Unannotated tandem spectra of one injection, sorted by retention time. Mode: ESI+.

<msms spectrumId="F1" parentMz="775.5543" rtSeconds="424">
<mz>61.9700 119.9568 227.9597 253.1277 256.9451 259.1608 315.2017 317.2074 318.2111 319.2102 321.2399 333.1883 335.2184 339.1637 434.1732 465.3270 477.2759 479.3595 481.3674 488.0837 491.2812 725.0367 771.4992</mz>
<intensity>5 4 5 5 5 5 4 100 26 14 10 6 5 4 5 5 4 4 4 6 4 4 6</intensity>
</msms>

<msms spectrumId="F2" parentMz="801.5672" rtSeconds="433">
<mz>169.0421 193.0427 193.0953 221.0884 226.9599 286.7097 291.1450 317.2065 323.2664 345.2081 345.2381 346.2336 346.4115 361.2346 362.2341 417.2829 461.2999 463.3133 464.2456 465.3342 466.5374 471.0417 479.2631 484.3439 508.2367 686.8114 780.7525 785.6511</mz>
<intensity>8 9 9 7 8 8 7 10 9 10 47 8 8 100 25 11 9 10 11 17 7 7 9 9 9 8 8 8</intensity>
</msms>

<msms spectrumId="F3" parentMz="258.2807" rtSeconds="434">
<mz>114.0157 121.0974 125.0920 129.9874 131.0858 144.1408 169.1045 174.0631 175.0045 189.1608 190.0351 195.9966 198.8912 198.9445 201.0903 201.1891 207.1678 208.1929 219.0956 224.1921 237.1223 238.1287 240.2731 241.1976 245.0831 254.9011 256.2618 258.2777</mz>
<intensity>6 6 6 6 6 8 5 5 6 11 8 6 5 6 6 7 7 6 6 6 7 6 7 6 6 5 6 100</intensity>
</msms>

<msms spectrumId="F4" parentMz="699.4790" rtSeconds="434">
<mz>135.0115 140.0318 151.0707 158.9627 160.9236 189.1280 191.1094 226.9506 235.1252 243.9409 288.9171 317.2050 331.1877 334.1935 337.2386 339.2042 360.1596 361.2353 362.2361 362.9311 363.2457 386.2203 431.9079 436.8109 496.9399 499.1697 511.3968 553.4749</mz>
<intensity>8 6 6 7 8 7 7 6 6 7 15 13 7 7 7 7 6 100 33 9 7 7 6 6 8 7 7 9</intensity>
</msms>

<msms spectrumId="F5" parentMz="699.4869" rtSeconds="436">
<mz>123.0350 158.9706 193.1154 223.9543 226.9521 233.0185 233.1461 257.1851 274.1929 275.1933 291.1631 291.1936 343.2247 359.1676 359.2333 359.2846 361.1745 361.2338 362.2350 363.2398 383.9285 386.2368 402.3129 405.2685 411.8582 492.9003 498.8996 697.5223</mz>
<intensity>7 8 7 7 12 7 7 11 13 8 9 7 7 7 7 8 11 100 21 10 7 8 9 7 7 11 10 7</intensity>
</msms>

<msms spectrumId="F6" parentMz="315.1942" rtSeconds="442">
<mz>109.1134 121.0974 127.1125 139.1110 145.1078 145.9842 149.1004 151.1342 155.1058 156.1099 173.1159 191.1754 195.1264 201.1453 202.1533 205.1951 211.0659 215.1759 223.2110 230.8930 251.1987 259.1256 260.1752 267.2417 269.1920 279.2274 313.2078 315.1924</mz>
<intensity>9 17 11 10 24 10 10 10 100 17 17 10 9 27 9 16 14 18 9 10 18 11 10 10 10 14 22 26</intensity>
</msms>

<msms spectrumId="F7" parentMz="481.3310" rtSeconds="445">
<mz>123.1603 135.1451 145.1288 157.1298 159.1141 159.1469 163.1390 171.1511 173.1662 194.1608 199.1488 212.1959 225.1816 251.1951 269.2379 301.1117 325.2475 346.1831 395.4409 421.3798 422.3978 428.8409 461.4020 463.4078 463.4637 464.4082 465.4147 479.3967</mz>
<intensity>9 12 7 8 8 13 7 13 7 8 10 7 8 7 11 8 8 8 10 13 8 7 16 100 13 69 13 12</intensity>
</msms>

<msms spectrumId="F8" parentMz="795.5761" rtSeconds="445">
<mz>235.1758 236.1804 319.2814 337.2998 338.3030 339.3085 481.4219</mz>
<intensity>61 13 6 100 17 5 6</intensity>
</msms>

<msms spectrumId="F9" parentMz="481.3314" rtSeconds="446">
<mz>129.1197 141.1244 143.1404 156.1616 157.1642 159.1419 159.1821 170.1705 171.1818 173.1943 185.1643 197.2113 200.1911 201.2120 264.1783 293.3050 331.2608 408.4671 415.2994 423.4889 424.4843 441.5042 442.4768 458.4981 463.4966 464.5009 465.5022 479.4896</mz>
<intensity>5 8 13 8 7 6 8 6 8 5 9 6 5 4 4 6 4 6 5 7 4 10 4 4 100 32 6 11</intensity>
</msms>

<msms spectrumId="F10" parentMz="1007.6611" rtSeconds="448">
<mz>181.0994 198.9969 330.2343 341.2008 355.2481 408.3690 416.2667 429.3144 448.2640 463.4065 479.3962 481.4205 482.4333 485.3912 497.4174 503.3572 503.4135 510.3210 529.3786 530.4014 547.4029 549.4205 550.4243 551.4361 563.3586 569.3539 597.3170 873.6916</mz>
<intensity>7 8 7 8 7 8 7 7 8 18 18 41 16 9 8 9 9 8 12 7 11 100 31 20 9 18 7 7</intensity>
</msms>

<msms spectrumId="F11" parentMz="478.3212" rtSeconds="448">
<mz>93.0866 102.0943 145.1257 149.1706 155.1170 156.1176 157.1303 161.1592 171.1479 175.1479 185.1316 199.1907 206.2330 209.1763 219.1673 220.9715 265.2448 320.3048 379.2732 421.3945 441.4199 451.3861 460.4011 461.3669 463.4083 464.4117 465.4131 468.9022</mz>
<intensity>13 12 11 12 13 14 19 11 15 14 11 13 12 11 12 11 12 12 13 14 15 15 21 18 100 34 12 14</intensity>
</msms>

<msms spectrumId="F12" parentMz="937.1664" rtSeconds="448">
<mz>441.4194 463.4077 464.4102 479.4033 481.4208 482.4243 483.4306</mz>
<intensity>12 21 10 6 100 23 6</intensity>
</msms>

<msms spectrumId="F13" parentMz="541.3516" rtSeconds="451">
<mz>121.0647 199.1243 234.1772 259.1386 270.0943 331.1698 371.2238 408.2142 421.3093 423.3114 442.6543 463.3225 464.3196 467.2921 479.2787 480.2960 481.3296 482.3332 483.3411 493.2380 497.2864 499.3108 523.2696 523.3376 523.6264 525.2977 534.2137 541.3489</mz>
<intensity>12 9 11 10 11 10 9 12 17 9 12 15 16 10 10 11 50 19 14 11 14 10 16 30 10 12 9 100</intensity>
</msms>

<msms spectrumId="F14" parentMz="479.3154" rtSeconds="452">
<mz>421.3094 439.3205 440.3235 443.2924 461.3022 462.3058 463.3141 477.2720 479.3154</mz>
<intensity>1 2 1 1 31 9 2 2 100</intensity>
</msms>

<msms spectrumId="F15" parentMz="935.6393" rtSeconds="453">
<mz>461.3011 462.3028 479.3128 480.3164 481.3231</mz>
<intensity>27 9 100 34 9</intensity>
</msms>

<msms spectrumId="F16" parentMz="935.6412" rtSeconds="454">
<mz>461.3026 462.3041 463.3098 479.3129 480.3158 481.3177</mz>
<intensity>28 12 4 100 41 12</intensity>
</msms>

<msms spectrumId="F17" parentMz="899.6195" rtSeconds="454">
<mz>461.3011 462.3049 463.3076</mz>
<intensity>100 38 12</intensity>
</msms>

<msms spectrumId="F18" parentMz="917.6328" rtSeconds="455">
<mz>141.0959 198.9525 226.9539 265.9550 285.1785 313.0426 319.2070 321.1801 369.1897 371.1503 411.2027 461.2997 462.3063 463.3058 463.3628 465.3357 476.0139 477.2854 478.2789 479.2589 479.3135 480.0392 480.2871 481.3350 500.2681 637.3538 785.0186 915.5943</mz>
<intensity>6 7 7 7 6 6 7 8 8 6 9 100 46 20 9 6 8 19 11 6 12 6 6 7 7 7 6 6</intensity>
</msms>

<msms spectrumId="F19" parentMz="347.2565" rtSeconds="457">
<mz>90.9762 96.0882 121.0953 135.1272 144.9305 151.1148 157.1013 181.9414 193.9207 203.0105 213.1212 226.9513 228.8352 233.0637 233.7601 250.8374 263.0299 265.1873 276.9805 289.1623 291.1693 304.6868 305.0830 306.6773 345.0855 345.1995 345.2314 347.2537</mz>
<intensity>5 5 5 5 6 5 5 5 6 5 5 5 6 6 6 5 5 5 6 5 5 5 5 5 9 7 5 100</intensity>
</msms>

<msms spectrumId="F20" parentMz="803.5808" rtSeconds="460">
<mz>110.1181 155.0873 175.1181 177.1652 203.1044 226.9530 303.0497 343.2233 347.2530 347.3693 348.2589 349.2590 350.2650 363.2281 364.2200 365.2130 371.2666 449.2748 477.2948 478.2859 479.3129 481.2844 481.3255 547.2939 600.8127 611.3524 653.5060 748.4080</mz>
<intensity>6 5 6 5 5 6 5 5 100 5 25 5 9 11 5 5 5 5 5 8 11 6 6 6 6 6 5 5</intensity>
</msms>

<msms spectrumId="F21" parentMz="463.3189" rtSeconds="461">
<mz>153.0220 159.1161 163.1152 169.1617 173.1403 197.1354 198.9617 207.1006 213.1244 262.9191 263.1594 301.2575 333.1507 334.1031 353.6515 378.1818 384.2950 404.2735 405.2796 425.2378 431.2867 436.2591 445.3104 446.3052 449.2704 460.3363 461.3004 463.3156</mz>
<intensity>6 7 6 5 7 7 6 10 5 9 6 6 7 6 7 9 7 8 12 5 9 9 16 11 7 10 24 100</intensity>
</msms>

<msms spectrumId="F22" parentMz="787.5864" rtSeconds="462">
<mz>119.0823 145.1728 213.0111 226.9546 311.0009 335.1954 346.9019 347.2066 347.2551 347.3289 348.2597 349.2686 375.9097 444.2936 449.2957 461.2999 463.3188 465.2933 465.3285 467.3400 480.2848 517.2430 570.7321</mz>
<intensity>5 4 4 9 4 6 5 4 100 5 53 4 4 5 5 7 16 6 4 5 5 4 4</intensity>
</msms>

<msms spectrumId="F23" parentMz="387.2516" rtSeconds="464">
<mz>109.0283 149.1371 155.0871 169.0981 171.1171 178.1731 179.1042 180.1141 193.1206 209.1822 210.1200 221.1143 231.2170 233.2296 234.1580 235.1498 250.1539 259.2508 287.3207 301.2019 308.1011 311.2428 313.1770 341.2146 377.7024 385.2440 385.2970 387.2499</mz>
<intensity>4 6 6 4 4 4 4 6 4 4 5 6 4 5 5 6 4 4 4 5 5 5 5 7 4 16 5 100</intensity>
</msms>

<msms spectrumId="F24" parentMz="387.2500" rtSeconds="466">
<mz>57.9179 133.0992 136.9336 173.0071 177.0886 195.1233 200.1598 217.1213 221.1147 223.1451 249.1545 253.9685 254.9464 257.1535 258.1588 259.1624 274.1630 275.1704 299.1610 300.1588 301.2303 325.2141 330.3345 368.3314 384.6977 385.2380 385.2867 387.2516</mz>
<intensity>4 4 4 4 4 5 4 8 10 8 4 4 5 6 19 9 4 7 8 5 4 5 8 4 4 16 9 100</intensity>
</msms>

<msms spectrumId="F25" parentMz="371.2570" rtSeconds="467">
<mz>133.0991 163.1331 173.0645 174.1370 177.1653 196.0723 197.1310 208.1245 211.0520 213.1390 221.1277 224.1777 228.9230 261.9115 265.2040 265.9111 292.0264 319.2935 326.1584 327.2449 330.9494 335.2867 353.2428 368.3463 368.4303 369.2395 369.4094 371.2568</mz>
<intensity>2 4 3 3 2 2 2 2 3 2 2 2 3 3 3 3 3 3 3 3 2 3 6 3 3 17 3 100</intensity>
</msms>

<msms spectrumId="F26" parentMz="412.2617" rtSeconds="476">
<mz>122.9729 149.0591 163.0666 185.1365 187.1187 205.0854 232.9238 250.7552 299.1602 309.2582 310.2635 346.2453 349.9774 352.2813 354.8945 357.2230 369.7447 371.1624 372.1713 380.2433 381.1404 384.2982 392.3225 393.2307 394.2448 410.0892 410.2575 412.2597</mz>
<intensity>2 2 3 2 2 6 3 2 2 3 2 2 2 2 3 3 2 4 2 3 2 2 2 4 2 2 2 100</intensity>
</msms>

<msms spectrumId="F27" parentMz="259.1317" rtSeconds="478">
<mz>44.9869 119.0844 122.0148 133.1045 141.0915 156.8021 171.0618 171.0827 177.0856 178.8273 178.9924 184.0308 187.0618 188.0786 189.1733 198.9419 199.1469 202.9851 205.1089 207.1835 215.9286 221.0860 235.1438 240.1511 240.2703 257.0975 257.1744 257.2966</mz>
<intensity>54 40 42 50 36 41 50 36 56 41 35 37 37 36 38 46 41 38 48 40 36 49 58 40 45 100 51 38</intensity>
</msms>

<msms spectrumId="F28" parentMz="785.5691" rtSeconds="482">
<mz>165.1655 226.9487 242.9229 282.9085 308.8811 309.1995 329.8568 340.2064 344.9253 345.2398 346.2393 347.2507 348.2546 368.0636 403.1917 421.2299 460.2891 463.3241 465.8784 466.5322 467.5381 469.9038 479.3259 485.2310 491.7944 646.1898 724.7867 749.4538</mz>
<intensity>7 11 6 5 5 6 5 5 5 100 26 7 6 6 6 5 5 7 6 8 6 5 5 6 5 6 7 6</intensity>
</msms>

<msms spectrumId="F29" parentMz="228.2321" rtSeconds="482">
<mz>92.0692 109.0533 114.9550 117.9382 126.9579 128.9519 130.9515 135.1203 135.9452 145.9315 145.9556 146.9552 148.0962 158.8701 160.1798 161.0803 162.0113 176.9850 181.1129 183.0655 184.9852 186.9570 190.0463 190.1095 196.0916 210.2213 217.0972 228.2326</mz>
<intensity>3 4 4 8 4 5 3 3 4 9 3 3 3 3 3 3 3 4 3 4 3 10 3 3 3 5 4 100</intensity>
</msms>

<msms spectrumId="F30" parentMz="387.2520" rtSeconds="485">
<mz>167.0670 179.0679 183.0597 207.0985 212.0733 219.1009 255.1672 256.1811 259.1314 274.1915 291.2199 293.1250 295.2518 302.1936 309.2020 309.2265 315.1874 323.1378 330.1197 330.3403 341.2230 350.2714 369.2354 385.1431 385.1768 385.2848 385.3755 387.2498</mz>
<intensity>17 42 7 10 7 7 15 9 11 8 7 8 7 11 7 8 8 9 9 7 7 8 16 9 7 35 7 100</intensity>
</msms>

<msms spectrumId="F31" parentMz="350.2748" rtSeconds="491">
<mz>145.0622 151.0975 234.9328 245.1733 249.1064 250.9001 269.0613 281.9010 290.2019 291.0196 318.1591 322.9090 347.2570 350.2761</mz>
<intensity>23 23 23 26 29 22 23 29 24 21 24 24 22 100</intensity>
</msms>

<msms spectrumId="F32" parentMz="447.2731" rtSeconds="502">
<mz>108.0828 166.0568 182.1216 188.1088 203.1027 204.1069 221.1090 226.9517 239.1284 242.9247 267.1581 268.1590 277.1566 291.1834 315.7080 327.2340 330.2255 345.2034 346.2059 348.1932 365.1523 365.2710 366.2679 368.2660 433.8550 444.2224 445.2881 447.2726</mz>
<intensity>4 4 3 5 7 3 4 5 5 3 51 8 5 4 4 4 4 52 19 4 6 7 16 5 4 6 6 100</intensity>
</msms>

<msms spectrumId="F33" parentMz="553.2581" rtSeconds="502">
<mz>129.9877 177.1705 208.1216 217.1120 263.1691 264.9253 292.1147 323.0995 383.2346 397.0883 405.7815 417.0527 417.1868 419.1796 437.7774 480.3286 509.3609 551.2850 551.3508 553.2558</mz>
<intensity>7 8 6 7 7 8 7 7 7 6 7 8 6 9 8 5 6 8 18 100</intensity>
</msms>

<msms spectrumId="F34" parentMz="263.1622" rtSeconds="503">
<mz>93.0726 121.0976 126.0892 130.0012 175.1310 184.0254 189.1610 191.9800 197.9689 208.0783 219.9481 225.1440 240.1233 242.8792 243.2174 245.2236 261.1313 261.2197 263.1601</mz>
<intensity>6 6 9 5 5 8 8 7 6 7 5 6 6 6 5 5 100 5 38</intensity>
</msms>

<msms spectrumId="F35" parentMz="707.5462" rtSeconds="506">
<mz>155.0870 158.9627 177.1260 179.1333 195.1393 235.1295 263.1645 264.1616 317.1730 345.2486 347.2479 348.2556 362.2286 362.9183 363.1914 363.9428 364.2428 365.1284 365.2657 365.3452 366.2654 369.2302 371.2465 379.2582 386.8581 501.1638 503.3181 705.4489</mz>
<intensity>7 12 12 8 8 12 25 19 6 7 6 7 7 7 9 7 8 8 100 7 37 7 7 7 7 8 6 7</intensity>
</msms>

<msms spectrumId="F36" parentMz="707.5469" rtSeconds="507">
<mz>53.0834 66.0089 119.1234 158.9652 161.1281 165.0867 222.1554 226.9482 235.1288 236.1346 247.2159 249.1545 262.2524 291.9747 331.2637 345.2425 361.2444 365.2661 366.2715 367.2745 369.2475 373.4395 376.2487 466.5177 490.7742 500.8921 642.7323 705.4120</mz>
<intensity>4 5 5 5 5 6 5 11 36 4 4 6 5 4 5 6 5 100 29 6 4 5 4 4 5 5 5 5</intensity>
</msms>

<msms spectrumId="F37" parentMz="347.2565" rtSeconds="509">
<mz>299.2088 345.1489 345.1969 345.2399 347.2561</mz>
<intensity>2 2 2 45 100</intensity>
</msms>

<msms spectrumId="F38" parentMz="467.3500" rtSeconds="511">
<mz>122.1029 125.0923 133.1036 135.1135 145.0985 151.0367 167.1049 194.9479 196.0695 211.0693 215.2538 221.2254 243.1091 245.2176 249.2264 258.0220 275.1621 283.1731 329.8495 337.2685 357.2013 371.2474 409.3542 428.3712 449.3438 465.3158 465.3544 467.3462</mz>
<intensity>35 37 35 39 35 44 36 34 44 33 42 33 40 36 40 40 32 34 40 33 32 33 33 38 48 63 35 100</intensity>
</msms>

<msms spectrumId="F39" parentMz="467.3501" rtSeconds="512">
<mz>113.0108 121.0999 135.1112 179.1470 192.1402 197.1355 201.1604 225.1622 239.1192 241.1915 242.2749 254.2061 283.2534 285.1055 289.1965 322.6953 343.1348 357.2088 365.0912 375.8326 384.3615 387.2662 398.8989 409.3536 427.3681 444.9736 449.3397 464.3159</mz>
<intensity>75 66 58 80 60 82 55 65 68 78 60 100 69 62 97 72 65 66 69 63 62 68 60 58 97 83 88 57</intensity>
</msms>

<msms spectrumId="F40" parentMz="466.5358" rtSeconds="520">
<mz>132.9818 158.1133 199.0710 233.9306 258.9017 271.9621 275.0727 283.1895 290.0532 331.8402 364.2395 367.2846 399.2444 428.9847 445.2838 463.3098 463.7709 466.5348</mz>
<intensity>8 8 6 7 9 7 7 7 9 7 9 8 7 7 7 5 7 100</intensity>
</msms>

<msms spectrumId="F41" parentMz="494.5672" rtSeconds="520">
<mz>90.9762 153.0589 158.9704 170.9603 177.1120 226.9523 242.2892 282.1889 288.9114 325.1703 357.1633 428.2224 453.7869 472.8329 477.3186 492.2264 492.5399 494.5672</mz>
<intensity>6 6 7 6 7 17 8 6 11 7 8 10 8 6 6 6 6 100</intensity>
</msms>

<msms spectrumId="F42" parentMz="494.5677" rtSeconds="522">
<mz>140.1446 147.0781 147.1143 158.9577 199.1776 207.1289 210.1157 219.9213 220.9408 226.9561 243.2823 271.8634 279.2341 286.0871 289.9241 296.1180 301.1810 356.8884 356.9260 386.8503 427.2876 429.3389 453.3456 491.8021 492.1729 492.2878 492.5517 494.5637</mz>
<intensity>6 6 8 6 9 6 8 6 10 9 7 8 6 7 8 8 8 7 6 6 6 6 6 7 6 7 6 100</intensity>
</msms>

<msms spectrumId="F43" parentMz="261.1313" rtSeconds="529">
<mz>95.0840 128.0656 133.0642 146.9983 149.0760 161.1330 184.0250 184.9847 190.9826 197.1488 231.1383 241.1540 249.1596 249.2224 258.2810 259.1670 259.2819 261.1327</mz>
<intensity>4 3 4 4 4 4 4 3 4 5 5 5 4 4 4 6 13 100</intensity>
</msms>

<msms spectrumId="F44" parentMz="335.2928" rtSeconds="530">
<mz>124.0523 175.1439 186.0013 197.0874 197.9686 222.0781 227.2000 256.1417 258.2707 277.2850 285.2232 293.2171 294.2302 294.7220 295.1987 296.0493 301.1324 303.2360 312.2052 313.2085 315.8839 317.2189 326.1502 333.1304 333.1390 333.2041 333.3307 335.2918</mz>
<intensity>5 5 5 5 4 5 5 6 4 4 6 5 4 5 4 7 4 5 5 4 4 5 5 4 9 11 7 100</intensity>
</msms>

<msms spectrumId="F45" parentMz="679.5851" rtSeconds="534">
<mz>123.0436 159.1259 162.1110 189.1277 201.1374 203.1664 247.7326 266.7486 302.2649 303.2711 308.2551 309.2444 311.2602 320.2467 332.7725 337.2383 339.2739 339.7690 348.7759 351.2873 352.2903 353.2930 393.1866 405.9492 424.8433 455.8070 467.3468 677.4435</mz>
<intensity>8 7 8 7 8 8 7 8 11 10 8 7 8 7 9 14 8 7 8 100 41 10 8 8 7 8 18 13</intensity>
</msms>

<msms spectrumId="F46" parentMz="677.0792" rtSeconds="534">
<mz>47.0240 111.1164 153.1129 189.1266 195.0671 200.9625 246.1874 265.9592 302.2661 303.2651 314.7533 319.2680 327.2658 330.2595 337.2422 347.2782 348.2628 351.2859 352.2889 369.2564 371.3080 447.3270 448.3337 456.3298 467.3474 484.0120 512.4236 613.3370</mz>
<intensity>6 6 5 5 5 5 5 5 6 12 5 5 6 5 5 5 5 100 25 5 5 5 5 5 8 5 5 5</intensity>
</msms>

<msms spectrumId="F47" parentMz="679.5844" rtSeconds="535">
<mz>105.0724 133.9750 145.1054 159.1163 164.1537 189.1334 218.0715 218.1127 230.9021 248.0834 284.0237 285.1115 303.2638 311.1512 314.1566 324.2589 338.7570 347.1681 347.2719 351.2864 352.2873 353.2957 387.2535 450.3332 456.3380 457.3420 466.5347 677.4228</mz>
<intensity>6 6 6 8 7 6 9 7 5 8 6 6 7 6 6 6 7 6 6 100 20 7 6 6 5 6 6 12</intensity>
</msms>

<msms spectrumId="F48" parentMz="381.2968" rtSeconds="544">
<mz>109.0996 110.1065 127.1095 147.0809 161.1033 203.1811 221.1101 221.1500 226.9549 233.0703 236.1310 243.9411 256.1776 265.0745 279.0886 303.2682 304.2361 314.1858 336.0746 342.7222 343.0687 353.8952 361.2114 378.1826 379.1981 379.2663 379.4066 381.2989</mz>
<intensity>42 8 8 8 9 8 8 9 9 10 12 10 9 8 8 9 8 8 9 9 9 13 10 9 10 11 9 100</intensity>
</msms>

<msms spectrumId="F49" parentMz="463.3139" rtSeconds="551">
<mz>95.0843 128.0638 134.1043 147.0784 179.0725 181.0462 217.0827 235.1319 242.2859 278.2412 359.2657 370.2472 371.2551 379.2553 385.2454 391.1693 402.3409 410.3489 416.8943 423.1024 444.3544 445.3096 446.3056 446.3645 461.2418</mz>
<intensity>66 68 74 70 77 94 79 75 83 70 72 79 66 72 77 66 100 87 87 72 53 74 81 75 94</intensity>
</msms>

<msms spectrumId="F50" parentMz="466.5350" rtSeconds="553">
<mz>137.0615 147.1194 152.0854 158.9655 175.1338 189.0872 246.7534 309.2518 313.6706 330.9093 333.2778 365.0607 383.1644 400.8768 416.7599 421.2229 422.2183 428.2392 435.2448 442.5249 445.3658 446.3852 458.2116 463.2765 463.3168 463.7736 464.2471 466.5338</mz>
<intensity>2 2 2 2 2 2 2 2 2 2 2 2 2 2 2 2 2 2 2 2 3 4 2 3 6 4 2 100</intensity>
</msms>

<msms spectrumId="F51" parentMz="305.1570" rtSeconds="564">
<mz>107.9668 117.9569 129.0564 132.9633 137.1358 158.9677 173.1767 177.0854 197.0987 209.1878 214.9205 216.1419 216.8946 225.9045 229.1544 235.1343 236.1365 238.9099 247.1251 263.0201 263.1750 266.9435 301.1273 303.0987 303.1482 303.2287 305.1560</mz>
<intensity>5 4 4 4 4 5 4 11 5 5 5 6 6 3 4 6 4 7 5 4 7 5 5 5 8 5 100</intensity>
</msms>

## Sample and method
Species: Cyanobacteria
MS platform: maXis
Preparation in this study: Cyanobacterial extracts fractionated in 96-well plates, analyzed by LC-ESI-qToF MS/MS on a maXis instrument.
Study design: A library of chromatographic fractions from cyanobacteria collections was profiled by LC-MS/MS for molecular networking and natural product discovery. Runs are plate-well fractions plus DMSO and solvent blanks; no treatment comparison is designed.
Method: LC-ESI-qToF MS/MS, maXis
Project: Cyanobacteria
MassIVE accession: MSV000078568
